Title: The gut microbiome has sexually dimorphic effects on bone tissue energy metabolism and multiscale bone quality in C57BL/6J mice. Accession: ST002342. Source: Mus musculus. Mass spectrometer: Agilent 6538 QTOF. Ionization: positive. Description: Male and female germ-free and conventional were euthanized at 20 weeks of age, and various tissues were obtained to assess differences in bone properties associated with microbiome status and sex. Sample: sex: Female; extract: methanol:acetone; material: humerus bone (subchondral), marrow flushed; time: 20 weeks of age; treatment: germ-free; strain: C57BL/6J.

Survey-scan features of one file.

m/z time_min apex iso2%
214.136 16.01 1.4e3 -
276.886 16.01 1.3e3 -
297.164 16.01 1.2e3 -
139.104 16.01 1.1e3 -
138.961 16.05 1.1e3 -
295.188 16.05 1.1e3 -
120.964 16.08 2.8e3 -
120.952 16.08 1.1e3 -
305.154 16.10 1.3e3 -
161.981 16.12 1.5e3 -
152.115 16.12 1.5e3 -
114.955 16.14 2.2e3 -
168.946 16.17 1.5e3 -
193.972 16.19 1.6e3 -
100.074 16.19 1.2e3 -
240.953 16.21 1.5e3 -
132.899 16.21 1.3e3 -
291.187 16.21 7.9e2 -
108.957 16.23 2.4e3 -
128.948 16.23 1.2e3 -
1543.938 16.23 8.8e2 -
164.992 16.26 1.1e3 -
110.970 16.26 1.1e3 -
108.961 16.28 2.8e3 -
218.915 16.28 1.2e3 -
324.886 16.28 9.8e2 -
158.976 16.30 1.7e3 -
132.099 16.30 1.5e3 -
204.889 16.30 1.2e3 -
176.926 16.30 1.0e3 -
294.896 16.33 2.1e3 -
158.959 16.33 2.0e3 -
276.886 16.35 1.4e3 -
305.148 16.35 1.2e3 -
288.918 16.35 1.0e3 -
102.951 16.37 2.2e3 -
102.127 16.37 1.9e3 -
114.951 16.37 1.8e3 -
256.902 16.37 1.6e3 -
109.987 16.37 9.9e2 -
296.882 16.39 1.2e3 -
245.106 16.42 1.9e3 -
138.097 16.44 5.4e3 -
295.188 16.44 1.3e3 -
160.176 16.44 1.2e3 -
243.936 16.44 9.6e2 -
108.080 16.46 1.9e3 -
301.134 16.46 1.7e3 -
146.077 16.46 1.5e3 -
183.971 16.46 1.5e3 -
176.986 16.46 1.2e3 -
132.063 16.48 1.9e3 -
124.012 16.51 2.4e3 -
114.955 16.51 2.2e3 -
305.154 16.51 1.8e3 -
120.949 16.51 1.6e3 -
236.851 16.51 1.3e3 -
305.239 16.51 9.2e2 -
200.901 16.53 1.4e3 -
224.909 16.53 1.1e3 -
214.136 16.55 1.1e3 -
102.127 16.58 1.8e3 -
158.972 16.58 1.4e3 -
297.164 16.58 1.3e3 -
100.074 16.58 1.1e3 -
116.992 16.60 1.6e3 -
215.083 16.60 1.3e3 -
110.974 16.64 1.5e3 -
267.119 16.64 1.3e3 -
112.987 16.64 1.0e3 -
141.957 16.67 2.2e3 -
150.123 16.67 1.8e3 -
256.902 16.67 1.1e3 -
158.959 16.67 1.0e3 -
110.941 16.69 1.8e3 -
161.981 16.69 1.4e3 -
108.080 16.71 1.2e3 -
205.905 16.73 1.7e3 -
250.174 16.73 1.5e3 -
305.239 16.73 1.1e3 -
215.083 16.73 1.1e3 -
140.919 16.76 1.4e3 -
305.154 16.76 1.4e3 -
236.851 16.76 1.2e3 -
120.078 16.76 1.2e3 -
246.906 16.76 1.1e3 -
120.968 16.78 3.1e3 -
126.965 16.78 1.9e3 -
245.095 16.80 2.2e3 -
193.928 16.80 2.0e3 -
106.062 16.80 2.0e3 -
234.902 16.80 1.1e3 -
100.074 16.82 1.2e3 -
184.883 16.85 1.2e3 -
160.176 16.87 1.4e3 -
217.097 16.89 3.5e3 -
133.004 16.89 1.5e3 -
215.124 16.89 1.5e3 -
128.948 16.89 1.5e3 -
111.940 16.92 1.2e3 -
110.056 16.92 1.1e3 -
285.276 16.94 2.6e3 -
141.957 16.96 2.9e3 -
130.155 16.96 1.6e3 -
214.136 16.96 1.0e3 -
301.134 16.98 1.6e3 -
296.888 16.98 1.4e3 -
237.869 16.98 1.3e3 -
198.909 17.01 1.9e3 -
126.997 17.01 1.3e3 -
136.996 17.03 4.5e3 -
138.097 17.03 3.5e3 -
137.958 17.03 1.8e3 -
425.210 17.03 9.8e2 -
123.966 17.07 3.1e3 -
183.971 17.07 1.4e3 -
276.886 17.07 9.2e2 -
108.077 17.10 1.7e3 -
120.949 17.10 1.5e3 -
109.099 17.12 1.3e3 -
130.155 17.12 1.3e3 -
134.988 17.12 1.2e3 -
288.918 17.12 1.0e3 -
102.937 17.14 2.1e3 -
111.011 17.14 1.3e3 -
138.101 17.17 4.1e3 -
164.929 17.17 1.9e3 -
246.906 17.17 1.5e3 -
168.951 17.19 2.4e3 -
240.953 17.19 1.9e3 -
176.926 17.19 1.5e3 -
297.164 17.19 1.2e3 -
174.143 17.21 2.6e3 -
111.943 17.21 1.7e3 -
132.099 17.23 1.7e3 -
160.176 17.23 1.2e3 -
193.972 17.26 1.6e3 -
114.914 17.28 2.0e3 -
105.940 17.28 1.8e3 -
243.936 17.28 1.5e3 -
120.968 17.30 3.2e3 -
126.062 17.30 1.7e3 -
200.901 17.30 1.4e3 -
178.024 17.30 1.3e3 -
164.925 17.32 1.9e3 -
130.922 17.32 1.4e3 -
144.990 17.32 1.1e3 -
102.940 17.35 2.6e3 -
301.134 17.35 1.7e3 -
177.955 17.35 1.2e3 -
282.897 17.35 1.1e3 -
138.097 17.37 3.5e3 -
285.271 17.39 1.9e3 -
174.148 17.39 1.8e3 -
176.986 17.39 1.6e3 -
270.912 17.39 1.4e3 -
110.067 17.39 1.4e3 -
201.883 17.39 1.3e3 -
296.888 17.39 1.2e3 -
291.187 17.39 9.3e2 -
381.291 17.42 1.6e3 -
102.127 17.42 1.4e3 -
161.977 17.44 2.3e3 -
124.036 17.44 1.3e3 -
217.097 17.46 3.5e3 -
226.901 17.46 2.6e3 -
193.928 17.48 2.6e3 -
100.074 17.48 1.4e3 -
195.909 17.48 1.2e3 -
1521.957 17.48 1.1e3 -
102.937 17.51 1.8e3 -
200.901 17.51 1.8e3 -
112.987 17.51 1.4e3 -
239.234 17.51 1.4e3 -
305.148 17.51 1.3e3 -
120.964 17.53 4.1e3 -
120.949 17.53 1.7e3 -
158.976 17.55 2.7e3 -
114.914 17.55 1.6e3 -
146.077 17.55 1.2e3 -
116.992 17.57 2.1e3 -
150.123 17.57 1.3e3 -
246.906 17.57 1.3e3 -
425.210 17.57 8.8e2 -
158.946 17.60 1.7e3 -
140.919 17.62 1.7e3 -
215.119 17.62 1.6e3 -
266.954 17.62 1.4e3 -
205.905 17.64 1.6e3 -
204.889 17.64 1.4e3 -
134.988 17.64 1.1e3 -
99.998 17.66 2.4e3 -
120.952 17.69 1.8e3 -
132.099 17.69 1.1e3 -
201.883 17.71 1.1e3 -
183.971 17.73 1.9e3 -
250.174 17.73 1.3e3 -
106.047 17.76 2.1e3 -
220.880 17.76 1.9e3 -
1521.958 17.76 1.1e3 -
